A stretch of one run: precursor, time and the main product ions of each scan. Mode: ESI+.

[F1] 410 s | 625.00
# ++++ (over 60%)
511.1580
# +++ (25 to 60%)
265.1078, 512.1617
# ++ (5 to 25%)
149.0238, 207.0657, 329.1367, 440.2891, 447.2930, 453.1160, 491.3187
# + (up to 5%)
84.9600, 112.1123, 201.0468, 208.0695, 247.0613, 266.1119, 279.0942, 287.0902, 305.1000, 359.1838, 513.1644, 527.1312

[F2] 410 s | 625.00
# ++++ (over 60%)
511.1582
# +++ (25 to 60%)
265.1078
# ++ (5 to 25%)
149.0236, 207.0654, 447.2923, 453.1154, 491.3184, 512.1619
# + (up to 5%)
84.9599, 112.1126, 201.0469, 247.0602, 266.1117, 279.0945, 287.0910, 305.1000, 329.1367, 339.1776, 359.1830, 440.2884, 513.1650, 527.1324

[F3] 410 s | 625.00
# ++++ (over 60%)
511.1585
# +++ (25 to 60%)
207.0660, 265.1081
# ++ (5 to 25%)
149.0239, 201.0471, 279.0944, 339.1782, 447.2933, 453.1166, 491.3188, 512.1620
# + (up to 5%)
84.9603, 112.1126, 208.0690, 247.0621, 266.1116, 287.0909, 305.1008, 359.1845, 414.1670, 513.1647, 527.1339

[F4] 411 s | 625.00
# ++++ (over 60%)
511.1583
# +++ (25 to 60%)
207.0659, 265.1078
# ++ (5 to 25%)
149.0235, 201.0469, 279.0940, 339.1777, 447.2925, 453.1162, 491.3187, 512.1617
# + (up to 5%)
84.9603, 112.1131, 233.0926, 247.0620, 266.1111, 287.0900, 305.1005, 355.1486, 414.1672, 513.1643, 527.1332

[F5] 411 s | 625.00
# ++++ (over 60%)
511.1583
# +++ (25 to 60%)
207.0657, 265.1081
# ++ (5 to 25%)
149.0238, 201.0468, 279.0939, 339.1776, 414.1665, 447.2925, 453.1164, 491.3191, 512.1622
# + (up to 5%)
84.9602, 112.1125, 233.0921, 247.0631, 266.1113, 287.0910, 301.0761, 305.0994, 423.3627, 513.1645

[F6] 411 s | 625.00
# ++++ (over 60%)
511.1588
# +++ (25 to 60%)
201.0468, 207.0658, 265.1080
# ++ (5 to 25%)
84.9601, 112.1124, 149.0238, 274.2739, 279.0941, 301.0760, 339.1770, 415.2017, 423.3621, 447.2932, 453.1165, 491.3192, 512.1623
# + (up to 5%)
247.0626, 280.0976, 305.0986, 373.1995, 414.1674

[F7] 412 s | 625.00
# ++++ (over 60%)
511.1585
# +++ (25 to 60%)
149.0237, 207.0657, 265.1078, 279.0940, 453.1160
# ++ (5 to 25%)
84.9598, 112.1126, 189.0553, 201.0468, 274.2746, 297.0399, 301.0767, 355.0823, 373.1991, 415.2019, 423.3622, 447.2932, 454.1201, 491.3177, 512.1620
# + (up to 5%)
339.1748

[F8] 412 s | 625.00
# ++++ (over 60%)
149.0236, 453.1157, 511.1576
# +++ (25 to 60%)
207.0656, 265.1080, 274.2744, 297.0396
# ++ (5 to 25%)
121.0285, 189.0549, 201.0468, 208.0695, 229.0478, 275.2774, 279.0939, 355.0815, 373.1989, 413.1236, 415.2020, 454.1190, 475.0974, 491.3189, 512.1613

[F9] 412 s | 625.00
# ++++ (over 60%)
149.0236, 453.1154, 511.1576
# +++ (25 to 60%)
207.0656, 265.1077, 274.2743, 297.0398, 355.0815
# ++ (5 to 25%)
121.0287, 150.0271, 189.0552, 201.0471, 208.0690, 229.0477, 256.2641, 275.2774, 279.0937, 413.1234, 454.1187, 469.0812, 475.0975, 512.1615

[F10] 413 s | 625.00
# ++++ (over 60%)
149.0235, 453.1154
# +++ (25 to 60%)
207.0655, 274.2743, 297.0396, 355.0814, 511.1577
# ++ (5 to 25%)
121.0287, 150.0267, 189.0550, 208.0689, 229.0472, 265.1076, 275.2776, 289.1884, 298.0436, 356.0845, 413.1232, 454.1192, 469.0811, 475.0980, 512.1609

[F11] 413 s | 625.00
# ++++ (over 60%)
149.0236, 453.1158
# +++ (25 to 60%)
207.0656, 274.2744, 297.0399, 355.0815, 454.1190
# ++ (5 to 25%)
121.0287, 150.0271, 189.0549, 208.0689, 229.0477, 265.1075, 275.2778, 289.1889, 298.0433, 327.1419, 356.0851, 413.1232, 469.0815, 475.0977, 511.1577

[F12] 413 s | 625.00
# ++++ (over 60%)
149.0235, 453.1159
# +++ (25 to 60%)
207.0655, 289.1890, 297.0397, 355.0813, 454.1190
# ++ (5 to 25%)
121.0287, 150.0271, 189.0549, 208.0690, 229.0473, 265.1076, 274.2744, 298.0433, 327.1420, 356.0850, 413.1232, 414.1271, 469.0815, 475.0977, 511.1574

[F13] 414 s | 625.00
# ++++ (over 60%)
149.0236, 453.1159
# +++ (25 to 60%)
207.0655, 289.1890, 297.0398, 355.0814
# ++ (5 to 25%)
121.0288, 150.0272, 189.0549, 229.0476, 265.1074, 274.2744, 290.1923, 298.0433, 327.1422, 356.0850, 413.1232, 454.1190, 469.0820, 475.0978, 511.1578
# + (up to 5%)
414.1272

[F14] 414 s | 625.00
# ++++ (over 60%)
149.0234, 289.1889, 453.1152
# +++ (25 to 60%)
207.0653, 297.0394, 355.0811
# ++ (5 to 25%)
121.0287, 150.0270, 189.0549, 229.0473, 265.1073, 274.2740, 290.1921, 298.0427, 327.1416, 356.0842, 413.1233, 454.1183, 469.0809, 475.0970, 511.1572
# + (up to 5%)
208.0686

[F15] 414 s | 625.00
# ++++ (over 60%)
149.0236, 289.1890, 453.1154
# +++ (25 to 60%)
207.0656, 297.0396, 327.1418, 355.0811
# ++ (5 to 25%)
121.0288, 150.0271, 189.0550, 265.1079, 290.1921, 298.0438, 356.0852, 413.1228, 454.1188, 469.0810, 469.2431, 475.0971, 511.1575
# + (up to 5%)
208.0688, 229.0476

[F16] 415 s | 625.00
# ++++ (over 60%)
289.1887, 453.1151
# +++ (25 to 60%)
149.0234, 207.0654, 327.1416
# ++ (5 to 25%)
121.0286, 189.0546, 265.1075, 290.1919, 297.0394, 328.1449, 355.0814, 413.1228, 454.1190, 475.0974, 511.1574
# + (up to 5%)
150.0275, 208.0687, 349.1234, 469.0818, 469.2428, 512.1610

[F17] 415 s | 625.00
# ++++ (over 60%)
149.0235, 289.1888, 327.1415, 453.1152
# +++ (25 to 60%)
207.0655, 297.0396
# ++ (5 to 25%)
121.0285, 189.0547, 265.1076, 271.0786, 290.1916, 328.1450, 349.1237, 355.0810, 413.1232, 454.1183, 475.0974, 511.1576, 512.1606
# + (up to 5%)
150.0272, 208.0690, 229.0473

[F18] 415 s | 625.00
# ++++ (over 60%)
327.1418, 453.1153
# +++ (25 to 60%)
149.0235, 207.0654, 289.1889, 297.0395
# ++ (5 to 25%)
121.0286, 189.0544, 265.1075, 290.1920, 328.1453, 349.1236, 355.0814, 413.1232, 454.1188, 475.0975, 511.1577
# + (up to 5%)
150.0269, 229.0477, 271.0789, 298.0433, 356.0847

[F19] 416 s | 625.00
# ++++ (over 60%)
149.0234, 327.1416, 453.1151
# +++ (25 to 60%)
207.0652, 289.1888, 297.0394, 355.0810
# ++ (5 to 25%)
121.0286, 150.0268, 189.0544, 229.0474, 265.1072, 328.1446, 349.1232, 413.1231, 454.1188, 475.0973, 511.1573
# + (up to 5%)
271.0791, 290.1924, 298.0430, 356.0847

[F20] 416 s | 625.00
# ++++ (over 60%)
149.0235, 327.1416, 453.1150
# +++ (25 to 60%)
207.0653, 297.0396
# ++ (5 to 25%)
121.0286, 150.0268, 189.0545, 229.0476, 265.1074, 289.1887, 328.1447, 349.1231, 355.0813, 413.1228, 454.1187, 475.0971
# + (up to 5%)
271.0797, 298.0428, 356.0850, 469.0816, 511.1581

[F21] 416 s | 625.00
# ++++ (over 60%)
149.0234, 327.1416, 453.1154
# +++ (25 to 60%)
207.0655, 297.0395
# ++ (5 to 25%)
121.0286, 189.0546, 229.0475, 265.1073, 289.1887, 328.1450, 339.1570, 349.1233, 355.0811, 413.1233, 454.1189, 475.0973
# + (up to 5%)
150.0271, 298.0431, 329.1387, 356.0843, 469.0806

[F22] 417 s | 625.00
# ++++ (over 60%)
149.0238, 453.1153
# +++ (25 to 60%)
207.0654, 297.0399, 327.1417
# ++ (5 to 25%)
121.0288, 189.0551, 229.0474, 265.1077, 289.1887, 328.1451, 329.1377, 339.1570, 355.0814, 413.1228, 454.1189, 475.0981
# + (up to 5%)
150.0267, 349.1234, 356.0844, 469.0815, 535.3439

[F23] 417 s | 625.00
# ++++ (over 60%)
149.0233, 453.1147
# +++ (25 to 60%)
207.0653, 297.0391
# ++ (5 to 25%)
121.0283, 189.0542, 229.0474, 265.1067, 327.1416, 329.1371, 339.1564, 355.0810, 413.1226, 454.1181, 475.0972
# + (up to 5%)
84.9599, 150.0274, 201.0461, 279.0945, 356.0840, 469.0809, 535.3431

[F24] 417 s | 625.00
# ++++ (over 60%)
149.0236, 453.1151
# +++ (25 to 60%)
207.0655, 297.0397
# ++ (5 to 25%)
121.0287, 174.0911, 189.0550, 202.0862, 229.0478, 265.1072, 327.1424, 355.0817, 413.1231, 454.1186, 475.0969
# + (up to 5%)
150.0265, 201.0470, 279.0936, 329.1369, 365.1728, 469.0817, 469.2459

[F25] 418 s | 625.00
# ++++ (over 60%)
149.0232, 453.1145
# +++ (25 to 60%)
207.0652, 297.0389
# ++ (5 to 25%)
100.1125, 105.0338, 121.0285, 150.0269, 174.0911, 189.0547, 201.0470, 202.0857, 225.1963, 229.0473, 265.1058, 279.0940, 355.0806, 365.1734, 413.1227, 454.1174, 469.2456, 475.0969

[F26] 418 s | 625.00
# ++++ (over 60%)
149.0235, 453.1148
# +++ (25 to 60%)
174.0914, 202.0862, 207.0652, 225.1962, 297.0392
# ++ (5 to 25%)
83.0856, 100.1122, 105.0334, 112.1122, 121.0288, 143.1172, 189.0547, 265.1057, 355.0809, 365.1712, 413.1230, 428.2881, 454.1181, 469.2474, 475.0972

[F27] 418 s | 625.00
# ++++ (over 60%)
149.0235, 225.1965, 453.1154
# +++ (25 to 60%)
100.1125, 143.1182, 174.0916, 202.0862, 207.0656
# ++ (5 to 25%)
83.0857, 84.0815, 105.0341, 121.0296, 189.0553, 226.1996, 265.1076, 297.0396, 355.0812, 365.1719, 413.1237, 428.2878, 454.1189, 569.2258

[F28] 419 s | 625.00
# ++++ (over 60%)
225.1963
# +++ (25 to 60%)
100.1122, 143.1179, 453.1157
# ++ (5 to 25%)
83.0860, 84.0817, 84.9603, 105.0340, 112.1122, 149.0236, 174.0919, 201.0466, 202.0867, 207.0656, 226.1995, 247.1782, 265.1082, 279.0946, 297.0393, 355.0811, 365.1719, 569.2244

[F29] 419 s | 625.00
# ++++ (over 60%)
225.1968
# +++ (25 to 60%)
100.1126, 143.1180
# ++ (5 to 25%)
83.0859, 84.0816, 149.0233, 174.0914, 201.0474, 202.0864, 207.0657, 226.2000, 247.1780, 279.0940, 299.1732, 339.1566, 365.1742, 373.1992, 436.2315, 453.1161, 469.1486, 535.3463, 569.2233

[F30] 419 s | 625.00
# ++++ (over 60%)
225.1967
# +++ (25 to 60%)
100.1125, 143.1182
# ++ (5 to 25%)
83.0857, 84.0813, 149.0234, 174.0909, 201.0469, 202.0864, 207.0663, 226.1996, 247.1785, 279.0941, 299.1730, 339.1562, 373.1985, 436.2310, 469.1471, 497.1420, 569.2226
# + (up to 5%)
84.9600, 265.1102

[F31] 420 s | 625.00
# ++++ (over 60%)
225.1964
# +++ (25 to 60%)
100.1122, 143.1179
# ++ (5 to 25%)
83.0856, 84.0813, 84.9600, 149.0236, 201.0475, 207.0663, 226.1996, 247.1781, 279.0938, 299.1735, 333.2513, 373.1989, 436.2302, 437.2334, 469.1476, 491.2640, 497.1419, 569.2227, 579.3711

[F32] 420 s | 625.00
# ++++ (over 60%)
225.1963
# +++ (25 to 60%)
100.1121, 143.1179, 373.1985, 436.2308, 497.1419
# ++ (5 to 25%)
83.0856, 84.9598, 149.0236, 194.1541, 198.2220, 201.0464, 207.0653, 226.1991, 258.2433, 265.1089, 279.0938, 299.1728, 333.2510, 469.1483, 491.2648, 569.2217

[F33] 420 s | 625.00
# ++++ (over 60%)
198.2217, 225.1964, 258.2427, 436.2303, 497.1413
# +++ (25 to 60%)
100.1124, 143.1173, 149.0231, 207.0657, 279.0940, 333.2515, 373.1981, 569.2222
# ++ (5 to 25%)
83.0858, 84.9597, 112.1123, 194.1542, 201.0469, 265.1083, 387.3004, 491.2627, 579.3689

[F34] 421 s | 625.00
# ++++ (over 60%)
198.2218, 258.2433
# +++ (25 to 60%)
225.1967, 436.2299, 497.1412, 569.2208
# ++ (5 to 25%)
84.9601, 100.1123, 112.1123, 143.1173, 149.0235, 194.1540, 199.2251, 201.0462, 207.0656, 265.1079, 279.0943, 333.2513, 373.1985, 387.3010, 491.2636, 579.3701

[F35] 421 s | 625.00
# ++++ (over 60%)
198.2218, 258.2433
# +++ (25 to 60%)
497.1416
# ++ (5 to 25%)
84.9601, 100.1127, 112.1123, 149.0232, 199.2249, 201.0477, 207.0657, 225.1969, 259.2465, 265.1085, 279.0942, 333.2510, 341.1927, 373.1989, 387.2999, 436.2298, 491.2635, 569.2225, 579.3691

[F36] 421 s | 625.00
# ++++ (over 60%)
198.2220
# +++ (25 to 60%)
258.2430
# ++ (5 to 25%)
84.9599, 91.0544, 112.1125, 116.0707, 149.0235, 199.2252, 201.0471, 207.0664, 265.1081, 270.2421, 279.0938, 341.1929, 485.2384, 491.2623, 497.1423, 569.2229, 574.3107, 579.3709, 583.2734, 623.3958

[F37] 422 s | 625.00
# ++++ (over 60%)
116.0704, 270.2428
# +++ (25 to 60%)
198.2220, 258.2434, 330.2645
# ++ (5 to 25%)
84.9601, 91.0547, 112.1122, 149.0238, 201.0470, 207.0655, 265.1083, 271.2465, 279.0940, 305.1815, 429.1882, 485.2382, 491.2650, 497.1438, 579.3705, 583.2737, 596.3258

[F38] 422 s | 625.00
# ++++ (over 60%)
116.0708, 270.2429
# +++ (25 to 60%)
330.2644
# ++ (5 to 25%)
84.9596, 149.0238, 198.2219, 201.0477, 207.0658, 258.2432, 271.2462, 279.0940, 331.2678, 429.1888, 491.2643, 579.3694, 583.2746
# + (up to 5%)
74.0604, 112.1123, 117.0727, 265.1079, 305.1815, 395.1684

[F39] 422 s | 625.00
# ++++ (over 60%)
116.0707, 270.2430
# +++ (25 to 60%)
330.2638
# ++ (5 to 25%)
271.2462, 331.2674
# + (up to 5%)
74.0599, 84.9599, 112.1125, 117.0733, 149.0236, 198.2223, 201.0468, 207.0653, 265.1077, 272.2475, 279.0935, 305.1797, 395.1681, 429.1891, 491.2617, 579.3701, 583.2704

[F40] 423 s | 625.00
# ++++ (over 60%)
116.0709, 270.2433
# +++ (25 to 60%)
330.2643
# ++ (5 to 25%)
271.2463, 331.2675
# + (up to 5%)
74.0601, 84.9598, 117.0735, 149.0233, 201.0466, 207.0656, 270.3280, 272.2467, 279.0941, 332.2703, 357.2040, 395.1677, 429.1891, 491.2614, 497.1432, 579.3713, 583.2717

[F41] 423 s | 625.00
# ++++ (over 60%)
116.0708, 270.2431
# +++ (25 to 60%)
330.2644
# ++ (5 to 25%)
271.2473, 331.2674
# + (up to 5%)
74.0602, 84.9599, 102.0552, 117.0734, 149.0234, 201.0466, 207.0659, 272.2419, 272.2583, 279.0940, 332.2710, 357.2039, 429.1883, 491.2592, 497.1420, 579.3714, 583.2720

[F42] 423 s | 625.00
# ++++ (over 60%)
116.0708, 270.2435
# +++ (25 to 60%)
330.2646
# ++ (5 to 25%)
240.2331, 271.2464, 331.2678, 357.2038
# + (up to 5%)
74.0602, 84.9599, 117.0735, 149.0240, 201.0467, 207.0656, 270.3282, 272.2475, 279.0942, 389.3163, 429.1888, 497.1431, 508.2875, 579.3708, 583.2712

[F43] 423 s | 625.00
# ++++ (over 60%)
116.0708, 270.2431
# +++ (25 to 60%)
240.2326, 330.2641
# ++ (5 to 25%)
241.2354, 271.2462, 331.2675, 357.2038, 429.1886, 445.2693
# + (up to 5%)
74.0602, 84.9601, 117.0736, 201.0468, 207.0659, 272.2474, 279.0942, 389.3167, 423.2883, 497.1425, 508.2871, 583.2715

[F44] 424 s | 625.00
# ++++ (over 60%)
240.2324
# +++ (25 to 60%)
116.0707, 270.2430, 330.2640
# ++ (5 to 25%)
206.0459, 241.2359, 271.2461, 331.2673, 357.2030, 423.2891, 429.1886, 445.2697
# + (up to 5%)
84.9595, 117.0725, 201.0462, 207.0652, 265.1062, 279.0937, 395.1691, 446.2726, 461.2393, 583.2701

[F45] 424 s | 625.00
# ++++ (over 60%)
240.2328
# ++ (5 to 25%)
116.0706, 206.0459, 241.2367, 270.2426, 330.2638, 357.2032, 423.2880, 429.1887, 445.2698
# + (up to 5%)
183.1745, 207.0648, 265.1074, 271.2463, 307.2724, 424.2919, 446.2728, 447.2625, 461.2392, 511.1574, 569.2570, 583.2688

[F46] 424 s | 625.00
# ++++ (over 60%)
240.2320
# ++ (5 to 25%)
206.0460, 241.2348, 270.2430, 423.2890, 445.2701
# + (up to 5%)
116.0707, 183.1747, 207.0638, 241.2495, 265.1076, 307.2724, 330.2643, 357.2038, 365.2776, 424.2915, 429.1890, 446.2729, 447.2661, 461.2405, 511.1576, 569.2574

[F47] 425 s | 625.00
# ++++ (over 60%)
240.2321
# ++ (5 to 25%)
241.2368, 423.2888, 445.2703
# + (up to 5%)
95.0857, 109.1016, 116.0710, 183.1746, 206.0459, 207.0647, 265.1079, 270.2428, 307.2722, 357.2030, 365.2774, 424.2918, 429.1891, 446.2729, 447.2663, 461.2401, 511.1575, 569.2573

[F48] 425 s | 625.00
# ++++ (over 60%)
240.2327
# ++ (5 to 25%)
241.2359, 265.1075, 423.2887, 439.3575, 445.2695, 511.1573
# + (up to 5%)
84.9601, 95.0856, 149.0239, 183.1748, 186.1854, 206.0466, 207.0653, 242.2384, 307.2726, 365.2771, 421.3462, 440.3622, 512.1608, 569.2569, 597.3774

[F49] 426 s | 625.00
# ++++ (over 60%)
240.2325
# ++ (5 to 25%)
207.0650, 241.2358, 265.1071, 421.3462, 439.3567, 511.1576, 597.3771
# + (up to 5%)
95.0857, 149.0235, 201.0462, 279.0943, 365.2784, 423.2882, 440.3612, 445.2689, 490.2322, 508.2884, 512.1606, 569.2576, 579.3691, 615.3896

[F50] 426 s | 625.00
# ++++ (over 60%)
240.2327
# +++ (25 to 60%)
439.3569
# ++ (5 to 25%)
84.9604, 149.0236, 207.0656, 241.2360, 265.1070, 309.1310, 317.1840, 421.3461, 422.3502, 440.3607, 490.2331, 508.2872, 511.1574, 512.1610, 579.3694, 597.3775, 615.3883
# + (up to 5%)
279.0940, 365.2779, 513.2759

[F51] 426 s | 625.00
# ++++ (over 60%)
240.2322
# +++ (25 to 60%)
265.1072, 421.3468, 439.3568, 511.1577
# ++ (5 to 25%)
84.9602, 149.0237, 201.0470, 207.0656, 241.2358, 279.0937, 309.1309, 317.1833, 425.1582, 440.3601, 490.2315, 508.2881, 509.1415, 579.3674, 583.2731, 597.3768, 615.3893

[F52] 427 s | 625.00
# ++++ (over 60%)
240.2330, 317.1840, 439.3569, 511.1576
# +++ (25 to 60%)
84.9599, 149.0235, 201.0467, 207.0657, 265.1072, 279.0946, 309.1308, 421.3456, 425.1581, 429.1889, 583.2728, 597.3776
# ++ (5 to 25%)
112.1118, 440.3611, 490.2325, 508.2887, 509.1415, 579.3690

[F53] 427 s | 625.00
# ++++ (over 60%)
265.1078, 317.1839, 429.1887, 511.1581, 583.2724
# +++ (25 to 60%)
84.9598, 149.0237, 201.0470, 207.0658, 240.2331, 279.0948, 303.2047, 309.1311, 335.1841, 339.1573, 421.3468, 425.1611, 439.3569
# ++ (5 to 25%)
112.1120, 512.1616, 584.2781, 597.3796

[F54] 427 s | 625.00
# ++++ (over 60%)
265.1076, 511.1577
# +++ (25 to 60%)
149.0237, 207.0660, 309.1315, 317.1831, 335.1842, 429.1884, 583.2725
# ++ (5 to 25%)
84.9598, 91.0543, 112.1124, 201.0468, 279.0945, 303.2042, 339.1573, 373.1971, 512.1611, 525.1964, 535.2894, 584.2770, 623.3981

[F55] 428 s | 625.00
# ++++ (over 60%)
265.1075, 511.1576
# +++ (25 to 60%)
149.0234, 207.0654, 429.1892, 512.1618, 583.2735
# ++ (5 to 25%)
84.9603, 91.0541, 112.1128, 201.0467, 279.0941, 303.2051, 309.1313, 317.1843, 335.1857, 339.1572, 373.1983, 451.0999, 525.1971, 535.2896, 623.3979

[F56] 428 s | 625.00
# ++++ (over 60%)
265.1075, 511.1579
# +++ (25 to 60%)
149.0237, 207.0661
# ++ (5 to 25%)
84.9600, 91.0542, 112.1128, 201.0470, 229.0485, 279.0939, 286.2528, 303.2043, 335.1849, 339.1560, 373.1982, 429.1888, 451.1006, 512.1611, 525.1960, 535.2874, 583.2739, 623.3974

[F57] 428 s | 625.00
# ++++ (over 60%)
265.1074, 511.1575
# +++ (25 to 60%)
149.0237, 207.0656
# ++ (5 to 25%)
84.9601, 91.0548, 112.1129, 201.0477, 266.1109, 279.0930, 335.1855, 339.1581, 395.1689, 425.1659, 429.1905, 451.1003, 512.1618, 525.1970, 529.2607, 535.2889, 583.2742, 623.3975

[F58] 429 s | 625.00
# ++++ (over 60%)
265.1074, 511.1576
# +++ (25 to 60%)
149.0237, 207.0663
# ++ (5 to 25%)
84.9602, 91.0553, 112.1114, 201.0467, 266.1111, 279.0933, 395.1679, 415.1753, 425.1627, 451.1008, 512.1614, 525.1970, 529.2619, 532.2849, 535.2883, 583.2751, 610.3206, 623.3967

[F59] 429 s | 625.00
# ++++ (over 60%)
265.1077, 511.1581
# +++ (25 to 60%)
84.9600, 149.0239, 201.0468, 207.0660, 279.0935, 395.1677, 425.1633, 583.2751
# ++ (5 to 25%)
91.0550, 112.1127, 254.2117, 415.1750, 512.1616, 515.2656, 525.1972, 529.2626, 532.2839, 535.2898, 610.3198, 623.3987

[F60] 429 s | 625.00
# ++++ (over 60%)
265.1078, 511.1581
# +++ (25 to 60%)
84.9601, 112.1125, 149.0239, 201.0472, 207.0657, 279.0940, 395.1685, 425.1613, 535.2891, 583.2740, 610.3196
# ++ (5 to 25%)
91.0540, 133.0876, 415.1737, 512.1616, 519.3155, 529.2664, 573.2897, 611.3284, 623.3961

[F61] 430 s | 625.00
# ++++ (over 60%)
265.1077, 511.1584
# +++ (25 to 60%)
84.9600, 112.1125, 149.0238, 201.0465, 207.0656, 279.0941, 395.1683, 415.1750, 425.1654, 535.2898, 583.2747, 610.3198
# ++ (5 to 25%)
91.0548, 105.0706, 333.2047, 512.1608, 557.3007, 573.2894, 611.3253, 623.3973

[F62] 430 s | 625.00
# ++++ (over 60%)
265.1079, 511.1578
# +++ (25 to 60%)
84.9600, 112.1124, 149.0239, 201.0473, 207.0662, 279.0938, 315.2071, 395.1686, 415.1763, 425.1682, 535.2908, 610.3195
# ++ (5 to 25%)
91.0545, 339.1578, 373.1981, 512.1612, 543.1476, 573.2850, 611.3182, 623.3977

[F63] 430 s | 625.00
# ++++ (over 60%)
265.1076, 511.1585
# +++ (25 to 60%)
84.9599, 112.1130, 149.0243, 201.0467, 207.0663, 279.0935, 315.2064, 373.1983, 395.1694, 425.1681, 493.2435, 535.2888, 543.1467, 610.3202
# ++ (5 to 25%)
91.0546, 333.2047, 339.1569, 415.1748, 557.3004, 611.3254

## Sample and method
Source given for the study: cover crops
Preparation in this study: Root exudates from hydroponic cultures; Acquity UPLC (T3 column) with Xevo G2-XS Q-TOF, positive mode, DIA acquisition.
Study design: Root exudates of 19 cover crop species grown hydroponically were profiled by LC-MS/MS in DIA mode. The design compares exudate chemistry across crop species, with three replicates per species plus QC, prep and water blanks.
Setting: hydroponic
Material: root exudate
Method: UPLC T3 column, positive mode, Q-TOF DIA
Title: CoverCrop RootExudates LCMS/MS DIA
Tags: cover crops, root exudates
Accession: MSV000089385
